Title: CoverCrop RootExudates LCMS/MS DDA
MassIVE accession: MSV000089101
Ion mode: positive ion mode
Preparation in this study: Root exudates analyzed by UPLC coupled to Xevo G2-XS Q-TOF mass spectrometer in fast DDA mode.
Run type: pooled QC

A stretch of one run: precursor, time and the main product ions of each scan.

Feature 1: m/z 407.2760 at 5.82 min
79.059; 4 | 100.111; 9 | 114.092; 100 | 115.091; 4 | 148.120; 8 | 155.127; 4 | 182.155; 6 | 196.168; 13 |
196.179; 6 | 209.168; 13 | 210.149; 12 | 213.197; 8 | 220.185; 9 | 227.173; 6 | 228.157; 4 | 228.168; 9 |
230.233; 7 | 276.730; 7 | 323.247; 4 | 326.277; 7 | 326.294; 7 | 342.268; 4

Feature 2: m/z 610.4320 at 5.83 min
114.093; 100 | 221.093; 41 | 228.161; 82 | 268.213; 31 | 340.258; 36 | 341.247; 77 | 381.796; 36 | 388.793; 29 |
397.299; 40 | 454.335; 44 | 481.375; 41 | 481.873; 51 | 488.369; 28 | 510.405; 32 | 537.916; 72 | 538.418; 100 |
538.913; 31 | 544.905; 35 | 545.907; 29 | 601.453; 84 | 601.944; 99 | 602.448; 74

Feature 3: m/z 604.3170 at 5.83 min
603.902; 1 | 604.270; 1 | 604.335; 100 | 604.397; 1 | 604.451; 1

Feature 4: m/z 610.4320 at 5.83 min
114.092; 69 | 210.149; 36 | 221.094; 22 | 228.161; 65 | 268.215; 19 | 340.264; 20 | 341.245; 48 | 381.296; 25 |
397.302; 28 | 454.334; 40 | 481.374; 35 | 481.874; 63 | 488.365; 38 | 510.377; 33 | 536.398; 19 | 537.916; 100 |
538.416; 81 | 538.923; 23 | 545.410; 32 | 601.450; 75 | 601.945; 66 | 602.444; 41

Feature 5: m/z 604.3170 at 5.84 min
114.092; 100 | 266.232; 43 | 357.300; 55 | 439.342; 53 | 482.363; 48 | 522.365; 73 | 565.215; 46 | 581.814; 43 |
583.399; 64 | 595.942; 47

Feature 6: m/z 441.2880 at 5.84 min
100.111; 5 | 114.092; 100 | 115.094; 4 | 132.102; 3 | 155.131; 4 | 166.126; 4 | 196.165; 5 | 196.175; 11 |
209.167; 4 | 210.150; 6 | 212.174; 3 | 213.198; 6 | 220.183; 3 | 227.173; 4 | 228.158; 6 | 279.208; 4 |
309.254; 5 | 323.234; 3 | 341.247; 6 | 378.311; 4

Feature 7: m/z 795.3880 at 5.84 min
222.149; 4 | 269.090; 3 | 274.120; 14 | 393.176; 3 | 411.190; 6 | 437.183; 11 | 538.238; 5 | 556.242; 100 |
557.243; 22 | 676.335; 3 | 777.389; 9 | 778.383; 7 | 795.397; 25

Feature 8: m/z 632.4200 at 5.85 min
114.095; 100 | 553.907; 70 | 572.194; 75

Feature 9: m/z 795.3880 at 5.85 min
146.061; 4 | 269.099; 4 | 274.122; 20 | 275.120; 3 | 376.149; 4 | 385.223; 4 | 393.180; 6 | 411.190; 4 |
437.185; 11 | 511.220; 3 | 513.267; 4 | 515.227; 4 | 556.242; 100 | 557.244; 19 | 676.329; 5 | 677.345; 4 |
777.377; 4 | 777.409; 5 | 778.389; 8 | 795.392; 26

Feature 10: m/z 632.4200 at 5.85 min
341.249; 100 | 553.903; 89 | 568.419; 90

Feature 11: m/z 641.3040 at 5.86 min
131.050; 20 | 161.058; 4 | 200.094; 7 | 216.139; 46 | 217.120; 31 | 244.134; 32 | 245.136; 3 | 248.125; 4 |
265.155; 30 | 352.187; 3 | 380.183; 6 | 398.192; 100 | 399.196; 15

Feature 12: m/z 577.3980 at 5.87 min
114.093; 93 | 196.174; 30 | 210.148; 70 | 228.161; 78 | 268.213; 45 | 276.729; 33 | 323.238; 33 | 324.759; 38 |
326.283; 22 | 341.238; 30 | 341.258; 26 | 381.294; 37 | 388.791; 22 | 405.312; 26 | 443.005; 28 | 446.356; 25 |
453.353; 24 | 454.330; 27 | 502.893; 25 | 552.463; 25 | 559.446; 26 | 577.398; 100

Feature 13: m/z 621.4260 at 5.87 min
114.094; 66 | 210.149; 19 | 227.172; 21 | 228.158; 23 | 397.303; 20 | 435.826; 33 | 436.316; 29 | 492.370; 42 |
492.862; 63 | 493.355; 24 | 501.388; 20 | 548.907; 100 | 549.404; 75 | 549.896; 29 | 549.916; 45 | 555.913; 27 |
556.887; 25 | 557.922; 34 | 612.437; 58 | 612.911; 20 | 612.943; 40 | 613.431; 46

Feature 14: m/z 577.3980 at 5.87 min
114.092; 100 | 196.169; 33 | 210.149; 64 | 228.161; 45 | 268.216; 93 | 276.725; 25 | 322.247; 22 | 324.756; 68 |
340.266; 20 | 341.243; 27 | 381.301; 19 | 405.670; 22 | 443.338; 24 | 446.855; 23 | 502.898; 18 | 529.058; 26 |
529.409; 18 | 552.450; 24 | 557.920; 31 | 559.439; 26 | 559.944; 26 | 577.402; 72

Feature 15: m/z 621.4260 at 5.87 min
114.091; 39 | 221.147; 21 | 228.162; 21 | 341.245; 33 | 379.286; 20 | 407.794; 16 | 435.824; 22 | 436.314; 19 |
492.366; 52 | 492.861; 41 | 499.357; 19 | 548.907; 62 | 549.404; 100 | 549.899; 57 | 555.858; 16 | 555.903; 29 |
556.393; 33 | 557.413; 17 | 557.911; 15 | 612.437; 82 | 612.934; 66 | 613.434; 50

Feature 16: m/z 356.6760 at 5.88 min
70.067; 32 | 95.087; 28 | 112.087; 40 | 118.064; 24 | 119.049; 23 | 120.084; 34 | 123.051; 34 | 130.074; 24 |
130.095; 30 | 135.068; 40 | 135.082; 28 | 136.079; 24 | 155.140; 24 | 158.090; 26 | 159.100; 49 | 160.114; 24 |
175.122; 45 | 177.100; 26 | 201.096; 100 | 201.108; 78 | 203.084; 64 | 305.170; 33

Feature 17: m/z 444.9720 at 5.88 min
100.111; 8 | 114.092; 100 | 155.128; 10 | 196.168; 7 | 196.176; 6 | 209.158; 6 | 209.169; 14 | 210.160; 6 |
213.198; 9 | 227.174; 6 | 228.161; 12 | 229.170; 6 | 268.217; 26 | 268.721; 7 | 276.723; 8 | 309.261; 8 |
322.252; 7 | 323.235; 9 | 324.756; 5 | 325.265; 9 | 326.291; 10 | 439.366; 15

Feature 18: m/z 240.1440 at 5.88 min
157.092; 4 | 171.109; 5 | 182.093; 3 | 184.113; 6 | 185.118; 4 | 196.116; 11 | 197.119; 9 | 198.129; 8 |
210.129; 100 | 211.132; 14 | 224.144; 33 | 225.152; 39 | 226.155; 6

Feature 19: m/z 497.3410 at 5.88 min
114.093; 100 | 196.169; 15 | 209.166; 8 | 210.150; 28 | 210.157; 17 | 212.176; 8 | 228.162; 40 | 266.214; 10 |
268.212; 8 | 309.254; 11 | 322.250; 11 | 323.232; 9 | 324.758; 12 | 325.269; 9 | 336.234; 7 | 340.261; 12 |
341.246; 30 | 359.282; 7 | 397.307; 11 | 435.335; 11 | 439.369; 8 | 454.332; 8

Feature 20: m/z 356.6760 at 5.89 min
81.071; 30 | 87.076; 23 | 98.064; 21 | 98.097; 20 | 100.114; 26 | 112.089; 35 | 114.092; 42 | 118.061; 25 |
119.047; 38 | 119.094; 21 | 123.050; 23 | 146.058; 36 | 155.139; 24 | 159.079; 24 | 175.119; 63 | 201.097; 100 |
201.112; 28 | 203.083; 51 | 204.085; 24 | 247.069; 32 | 268.174; 23 | 340.275; 34

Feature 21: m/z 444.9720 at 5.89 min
100.112; 11 | 114.092; 100 | 155.132; 8 | 196.164; 7 | 196.174; 10 | 209.166; 12 | 210.149; 15 | 212.171; 7 |
213.201; 7 | 220.184; 11 | 220.194; 8 | 268.216; 22 | 268.226; 8 | 268.720; 7 | 309.255; 7 | 322.252; 9 |
324.758; 10 | 325.259; 7 | 326.283; 14 | 333.270; 9 | 435.333; 7 | 439.374; 12

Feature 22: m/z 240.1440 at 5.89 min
170.098; 4 | 182.099; 4 | 184.115; 4 | 196.113; 11 | 197.121; 9 | 198.133; 6 | 210.128; 100 | 211.130; 10 |
211.141; 5 | 224.145; 34 | 225.150; 26 | 225.161; 5 | 226.154; 6

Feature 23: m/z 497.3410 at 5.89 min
100.113; 15 | 114.092; 100 | 182.159; 10 | 196.176; 33 | 209.165; 15 | 210.147; 21 | 210.159; 20 | 213.197; 12 |
227.176; 9 | 228.161; 43 | 268.215; 18 | 279.211; 15 | 309.259; 7 | 311.233; 8 | 322.251; 16 | 323.231; 8 |
324.758; 14 | 341.236; 17 | 341.254; 42 | 342.254; 9 | 397.310; 11 | 435.338; 8

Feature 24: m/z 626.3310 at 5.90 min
545.896; 99 | 562.377; 100

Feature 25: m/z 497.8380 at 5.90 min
114.092; 100 | 166.125; 7 | 196.169; 16 | 209.165; 8 | 210.146; 12 | 210.156; 13 | 212.175; 7 | 213.205; 6 |
220.186; 6 | 227.174; 6 | 227.184; 6 | 228.161; 29 | 245.185; 6 | 268.214; 10 | 279.210; 6 | 309.255; 9 |
323.243; 6 | 326.278; 7 | 341.244; 23 | 425.321; 7 | 491.398; 7 | 492.385; 7

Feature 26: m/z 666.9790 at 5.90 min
114.091; 27 | 228.160; 35 | 245.187; 16 | 341.243; 41 | 481.378; 23 | 481.871; 27 | 510.382; 26 | 538.414; 16 |
566.915; 19 | 567.416; 16 | 594.450; 32 | 594.474; 19 | 594.955; 41 | 595.457; 28 | 601.452; 19 | 601.950; 41 |
649.470; 17 | 657.993; 100 | 658.021; 16 | 658.491; 91 | 658.986; 61 | 659.480; 39

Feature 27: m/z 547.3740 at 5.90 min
100.079; 16 | 100.115; 16 | 114.093; 100 | 196.168; 15 | 210.146; 26 | 210.159; 23 | 228.163; 48 | 268.215; 26 |
296.246; 26 | 322.255; 15 | 324.762; 24 | 331.757; 17 | 340.259; 18 | 341.241; 29 | 341.255; 27 | 352.791; 19 |
359.288; 21 | 360.281; 16 | 378.305; 15 | 466.364; 16 | 475.369; 23 | 526.374; 30

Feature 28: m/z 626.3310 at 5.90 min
114.090; 39 | 128.072; 42 | 311.177; 38 | 319.130; 39 | 338.742; 72 | 341.221; 38 | 341.254; 66 | 375.242; 41 |
413.326; 45 | 416.759; 49 | 449.334; 46 | 469.814; 43 | 483.860; 56 | 497.865; 45 | 503.896; 100 | 524.365; 56 |
531.385; 69 | 545.422; 39 | 579.402; 72 | 609.450; 62 | 617.425; 88 | 617.960; 99

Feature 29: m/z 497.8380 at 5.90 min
100.111; 5 | 114.092; 100 | 115.097; 7 | 196.171; 15 | 209.168; 9 | 210.151; 16 | 212.175; 5 | 213.197; 5 |
220.184; 5 | 227.177; 8 | 228.162; 27 | 245.186; 7 | 268.215; 19 | 276.729; 6 | 279.210; 5 | 309.253; 9 |
322.256; 8 | 341.244; 21 | 425.828; 7 | 436.322; 5 | 454.330; 5 | 479.865; 4

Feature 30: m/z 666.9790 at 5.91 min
114.088; 27 | 227.184; 23 | 228.162; 30 | 341.250; 59 | 454.332; 49 | 537.922; 23 | 538.411; 41 | 566.908; 27 |
594.457; 80 | 594.958; 85 | 595.451; 30 | 601.459; 37 | 601.952; 24 | 649.467; 26 | 657.982; 100 | 658.015; 30 |
658.480; 84 | 658.503; 89 | 658.974; 31 | 659.002; 71 | 659.464; 31 | 659.495; 32

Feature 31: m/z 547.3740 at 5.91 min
100.079; 21 | 114.092; 100 | 196.173; 18 | 210.149; 29 | 213.205; 20 | 220.189; 24 | 227.183; 23 | 228.159; 41 |
268.212; 25 | 275.205; 24 | 296.748; 22 | 324.765; 28 | 340.268; 24 | 341.246; 53 | 360.300; 19 | 365.247; 23 |
397.305; 20 | 416.313; 16 | 466.345; 21 | 474.856; 19 | 537.357; 19 | 547.382; 16

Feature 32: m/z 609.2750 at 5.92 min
120.082; 11 | 146.060; 59 | 147.064; 3 | 151.112; 3 | 175.088; 4 | 177.102; 4 | 180.139; 10 | 182.081; 4 |
193.099; 3 | 203.082; 100 | 204.085; 8 | 208.134; 26 | 226.145; 5 | 239.104; 6 | 282.113; 7 | 327.135; 7 |
339.136; 8 | 353.187; 7 | 384.157; 14 | 538.413; 4 | 601.445; 3 | 601.947; 5

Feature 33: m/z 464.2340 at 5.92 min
110.078; 11 | 114.092; 100 | 127.121; 10 | 147.125; 13 | 155.132; 33 | 177.051; 12 | 182.156; 13 | 189.133; 12 |
209.165; 14 | 210.148; 18 | 212.177; 20 | 213.201; 12 | 220.181; 13 | 226.189; 17 | 228.161; 17 | 279.111; 15 |
322.253; 13 | 333.264; 11 | 337.250; 16 | 352.100; 10 | 389.815; 15 | 429.391; 15

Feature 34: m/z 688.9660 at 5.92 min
253.135; 100 | 610.445; 100 | 679.993; 84 | 680.489; 78

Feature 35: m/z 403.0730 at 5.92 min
114.092; 12 | 149.024; 80 | 150.026; 3 | 171.006; 26 | 171.014; 8 | 207.066; 77 | 208.067; 3 | 213.199; 3 |
229.049; 100 | 230.050; 9 | 331.214; 6

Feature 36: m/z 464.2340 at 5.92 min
114.093; 100 | 126.101; 19 | 132.105; 11 | 148.130; 14 | 209.171; 13 | 210.153; 29 | 228.156; 18 | 257.100; 17 |
276.727; 11 | 282.232; 14 | 282.256; 14 | 285.234; 12 | 285.251; 13 | 324.756; 15 | 330.265; 12 | 341.238; 10 |
388.288; 21 | 405.252; 14 | 408.801; 12 | 418.291; 15 | 447.263; 20 | 460.348; 16

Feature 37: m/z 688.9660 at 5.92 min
688.449; 1 | 688.481; 1 | 688.977; 100 | 689.318; 1 | 689.368; 1 | 689.403; 1

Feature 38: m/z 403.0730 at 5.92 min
100.078; 3 | 114.091; 8 | 114.098; 3 | 149.024; 77 | 150.025; 4 | 171.006; 23 | 185.055; 3 | 207.066; 78 |
208.068; 5 | 229.047; 100 | 230.053; 7 | 331.212; 4

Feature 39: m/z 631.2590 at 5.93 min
326.674; 23 | 350.713; 19 | 367.207; 21 | 417.331; 16 | 439.383; 17 | 447.245; 21 | 468.201; 48 | 468.219; 70 |
544.282; 21 | 545.402; 20 | 550.318; 22 | 565.365; 19 | 603.282; 100 | 603.311; 24

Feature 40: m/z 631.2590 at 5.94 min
283.248; 24 | 337.215; 26 | 343.052; 21 | 361.273; 16 | 406.460; 18 | 450.222; 15 | 453.856; 17 | 468.200; 27 |
468.216; 64 | 481.867; 16 | 487.241; 18 | 488.853; 16 | 519.395; 17 | 520.860; 36 | 553.928; 16 | 599.331; 25 |
601.447; 19 | 603.284; 100 | 613.400; 34 | 614.399; 17 | 623.425; 30 | 623.458; 24

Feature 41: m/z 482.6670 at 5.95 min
114.092; 100 | 148.123; 9 | 155.128; 13 | 166.128; 10 | 196.174; 14 | 210.152; 10 | 212.171; 15 | 213.201; 8 |
227.179; 17 | 228.162; 25 | 268.214; 29 | 276.724; 10 | 277.226; 9 | 322.252; 12 | 324.752; 10 | 325.256; 9 |
326.280; 13 | 381.300; 9 | 389.810; 9 | 436.316; 7 | 436.332; 9 | 439.364; 20

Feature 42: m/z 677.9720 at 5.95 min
114.092; 29 | 435.826; 18 | 464.826; 15 | 471.360; 15 | 492.853; 17 | 548.916; 16 | 549.404; 35 | 557.421; 27 |
605.445; 29 | 605.940; 70 | 606.435; 47 | 606.459; 26 | 612.437; 23 | 613.440; 22 | 614.455; 24 | 614.968; 25 |
656.348; 31 | 668.981; 100 | 669.470; 59 | 669.498; 46 | 669.979; 55 | 670.471; 31

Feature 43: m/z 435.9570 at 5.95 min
86.058; 9 | 100.076; 9 | 100.121; 9 | 114.092; 100 | 115.095; 8 | 133.087; 9 | 148.119; 10 | 150.094; 7 |
196.164; 9 | 196.176; 7 | 209.167; 20 | 210.146; 8 | 210.163; 11 | 213.195; 21 | 228.168; 11 | 304.159; 6 |
309.256; 8 | 313.280; 7 | 322.254; 13 | 327.289; 11 | 339.272; 7 | 372.303; 6

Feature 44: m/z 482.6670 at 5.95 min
100.110; 11 | 114.092; 100 | 155.129; 16 | 182.155; 13 | 196.167; 15 | 209.167; 28 | 210.150; 12 | 212.173; 18 |
213.199; 13 | 220.185; 25 | 228.163; 16 | 268.214; 40 | 276.725; 13 | 277.231; 12 | 309.260; 11 | 322.245; 14 |
323.234; 11 | 324.752; 10 | 333.775; 13 | 341.243; 18 | 381.297; 12 | 435.330; 11

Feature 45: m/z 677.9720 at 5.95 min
114.097; 20 | 228.161; 22 | 341.234; 15 | 436.326; 17 | 492.854; 24 | 549.394; 25 | 549.904; 19 | 555.897; 16 |
557.418; 15 | 557.918; 24 | 605.448; 47 | 605.944; 57 | 606.435; 48 | 612.443; 43 | 612.936; 32 | 614.444; 21 |
614.464; 22 | 614.974; 18 | 668.982; 100 | 669.477; 95 | 669.974; 57 | 670.481; 28

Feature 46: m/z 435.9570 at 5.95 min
86.065; 7 | 100.112; 15 | 114.092; 100 | 131.069; 6 | 148.126; 8 | 155.132; 14 | 172.159; 8 | 182.154; 10 |
196.168; 21 | 196.179; 9 | 210.153; 22 | 213.195; 18 | 220.189; 15 | 228.159; 10 | 228.173; 9 | 268.215; 7 |
313.092; 7 | 323.233; 9 | 326.278; 8 | 341.248; 7 | 343.307; 8 | 379.297; 6

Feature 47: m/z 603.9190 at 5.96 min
114.092; 100 | 146.062; 29 | 203.083; 21 | 214.146; 24 | 222.118; 26 | 266.215; 22 | 341.244; 49 | 358.270; 25 |
425.324; 21 | 481.862; 22 | 482.862; 21 | 510.382; 28 | 522.910; 23 | 531.403; 73 | 531.905; 49 | 536.407; 27 |
538.401; 26 | 545.413; 23 | 582.888; 22 | 594.931; 93 | 595.433; 80 | 595.942; 42

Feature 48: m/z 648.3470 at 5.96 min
182.085; 60 | 247.104; 100 | 248.127; 56 | 315.123; 64 | 628.482; 55 | 631.423; 70

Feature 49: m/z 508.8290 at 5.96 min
111.044; 10 | 114.092; 100 | 114.103; 13 | 182.153; 11 | 196.170; 17 | 210.146; 17 | 245.196; 11 | 279.205; 14 |
307.233; 36 | 307.737; 12 | 341.250; 12 | 351.745; 13 | 363.772; 11 | 379.768; 40 | 379.786; 19 | 379.801; 14 |
380.274; 15 | 435.831; 11 | 436.298; 13 | 436.321; 73 | 436.816; 51 | 437.333; 16

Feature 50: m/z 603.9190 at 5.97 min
114.095; 86 | 210.148; 29 | 228.161; 29 | 245.191; 25 | 341.242; 47 | 341.257; 31 | 361.297; 21 | 381.301; 23 |
410.303; 21 | 481.865; 28 | 482.364; 23 | 511.406; 22 | 522.401; 40 | 531.394; 27 | 531.901; 50 | 536.391; 20 |
538.404; 22 | 545.411; 29 | 582.888; 29 | 594.930; 100 | 595.434; 79 | 595.937; 22

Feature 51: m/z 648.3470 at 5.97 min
95.097; 14 | 120.082; 14 | 146.057; 22 | 146.067; 20 | 147.069; 40 | 149.096; 51 | 192.144; 47 | 193.142; 24 |
194.150; 14 | 220.134; 24 | 221.138; 39 | 247.111; 100 | 248.112; 59 | 282.113; 26 | 341.241; 25 | 368.176; 20 |
429.181; 27 | 528.358; 17 | 529.750; 14 | 543.942; 15 | 604.453; 21 | 639.923; 15

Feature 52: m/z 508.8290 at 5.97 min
114.092; 100 | 196.174; 7 | 210.149; 14 | 228.159; 14 | 228.171; 14 | 245.195; 10 | 307.232; 12 | 315.755; 6 |
323.227; 21 | 323.728; 9 | 351.739; 7 | 363.778; 10 | 370.763; 8 | 379.768; 19 | 379.785; 10 | 380.286; 9 |
388.291; 9 | 436.317; 71 | 436.816; 16 | 437.316; 14 | 437.330; 6 | 444.820; 7

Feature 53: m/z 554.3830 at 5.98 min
114.091; 100 | 114.097; 41 | 196.172; 17 | 210.150; 26 | 213.202; 16 | 227.178; 13 | 228.159; 61 | 245.187; 16 |
268.214; 38 | 268.714; 20 | 276.731; 13 | 277.229; 14 | 323.238; 11 | 324.756; 25 | 325.262; 15 | 341.245; 75 |
359.288; 12 | 409.328; 20 | 454.339; 13 | 472.864; 20 | 481.867; 43 | 482.367; 23

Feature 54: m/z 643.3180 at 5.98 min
120.081; 44 | 121.086; 4 | 146.060; 37 | 170.155; 6 | 198.150; 39 | 199.154; 5 | 208.099; 3 | 247.109; 11 |
265.119; 100 | 266.125; 8 | 343.213; 4 | 444.243; 3 | 462.261; 21 | 463.267; 6

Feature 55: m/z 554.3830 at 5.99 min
114.092; 100 | 115.096; 13 | 209.167; 12 | 210.150; 22 | 228.161; 65 | 245.187; 19 | 268.214; 30 | 309.262; 11 |
324.755; 16 | 325.259; 12 | 340.265; 13 | 341.245; 73 | 358.273; 11 | 359.286; 15 | 409.331; 12 | 416.324; 16 |
472.868; 15 | 473.364; 16 | 481.867; 24 | 482.368; 30 | 488.865; 11 | 545.903; 11

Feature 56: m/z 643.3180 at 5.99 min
120.081; 43 | 146.061; 38 | 170.154; 4 | 198.150; 35 | 199.155; 3 | 247.107; 7 | 247.118; 4 | 265.118; 100 |
266.122; 10 | 317.222; 3 | 343.195; 6 | 343.212; 5 | 444.262; 3 | 462.262; 20 | 463.264; 7 | 643.313; 3

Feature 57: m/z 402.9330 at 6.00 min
100.076; 19 | 100.113; 25 | 111.047; 7 | 114.093; 100 | 149.020; 7 | 149.026; 7 | 155.129; 12 | 171.004; 10 |
182.162; 7 | 196.169; 27 | 207.064; 17 | 209.167; 15 | 210.147; 7 | 213.197; 18 | 229.049; 18 | 229.060; 10 |
266.215; 10 | 309.261; 8 | 323.240; 10 | 326.279; 8 | 331.208; 46 | 332.209; 9

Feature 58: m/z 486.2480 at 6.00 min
100.111; 39 | 114.091; 100 | 114.097; 91 | 149.030; 34 | 201.149; 52 | 245.190; 36 | 323.232; 36 | 388.293; 52 |
436.072; 42 | 446.361; 55 | 479.296; 35

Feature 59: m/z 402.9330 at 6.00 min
83.089; 9 | 96.081; 6 | 100.074; 12 | 100.112; 19 | 113.108; 5 | 114.092; 100 | 126.095; 6 | 148.119; 6 |
149.024; 9 | 196.171; 23 | 207.063; 7 | 209.168; 10 | 210.146; 7 | 210.157; 6 | 213.199; 27 | 214.198; 6 |
228.156; 8 | 229.055; 6 | 322.247; 5 | 331.211; 45 | 343.312; 11 | 386.234; 5

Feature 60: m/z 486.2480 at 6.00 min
100.112; 50 | 114.086; 22 | 114.093; 100 | 115.092; 18 | 152.113; 18 | 155.125; 27 | 196.179; 25 | 227.178; 19 |
228.157; 23 | 228.171; 16 | 266.212; 15 | 268.208; 21 | 278.183; 15 | 291.073; 17 | 326.288; 51 | 330.256; 23 |
340.265; 15 | 341.231; 18 | 361.315; 25 | 395.348; 19 | 395.716; 15 | 415.825; 19
